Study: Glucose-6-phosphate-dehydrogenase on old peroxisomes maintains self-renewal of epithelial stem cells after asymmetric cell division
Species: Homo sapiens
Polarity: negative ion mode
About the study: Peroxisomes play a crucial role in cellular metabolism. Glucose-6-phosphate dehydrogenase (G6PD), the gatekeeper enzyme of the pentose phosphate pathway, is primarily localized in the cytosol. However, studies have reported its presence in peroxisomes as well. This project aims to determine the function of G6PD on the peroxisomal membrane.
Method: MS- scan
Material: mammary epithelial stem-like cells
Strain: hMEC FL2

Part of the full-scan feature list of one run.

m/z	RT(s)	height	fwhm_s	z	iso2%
455.100	36	2.6e4	11	1	-
431.100	42	2.3e3	14	-	-
456.000	95	3.6e2	11	-	-
455.100	129	6.1e2	14	-	-
660.100	129	4.1e2	17	-	-
455.100	163	7.7e2	28	-	-
575.300	165	1.6e3	28	-	-
641.400	165	1.4e3	36	-	-
573.300	168	2.3e4	34	-	-
572.300	168	1.5e3	22	-	-
484.300	168	1.4e3	36	-	-
573.400	171	3.1e4	25	1	-
485.300	174	2.4e4	36	1	-
572.400	174	2.1e3	28	-	-
553.300	174	1.3e3	17	-	-
621.300	182	1.1e3	14	-	-
485.300	269	9.5e2	20	-	-
408.300	289	2.3e3	20	-	-
451.000	356	3.3e2	25	-	-
451.100	477	3.3e2	20	-	-
451.000	519	3.3e2	22	-	-
594.400	569	5.7e3	11	-	-
775.400	586	2.6e3	22	-	-
858.700	945	2.2e3	28	-	-
856.700	1015	2.7e3	17	1	-
885.700	1026	6.4e2	17	-	-
860.700	1029	2.2e3	39	-	-
927.700	1032	7.6e2	28	-	-
520.800	1096	6.9e2	31	-	-
763.700	1110	4.1e3	22	-	-
521.000	1152	5.3e2	22	-	-
402.000	1172	3.0e2	20	-	-
401.700	1295	2.3e2	14	-	-
453.000	1365	5.5e2	17	-	-
451.000	1402	5.1e2	62	-	-
402.000	1408	5.0e2	28	-	-
402.000	1528	7.8e2	34	-	-
451.000	1553	5.3e2	34	-	-
536.800	1595	7.0e2	28	-	-
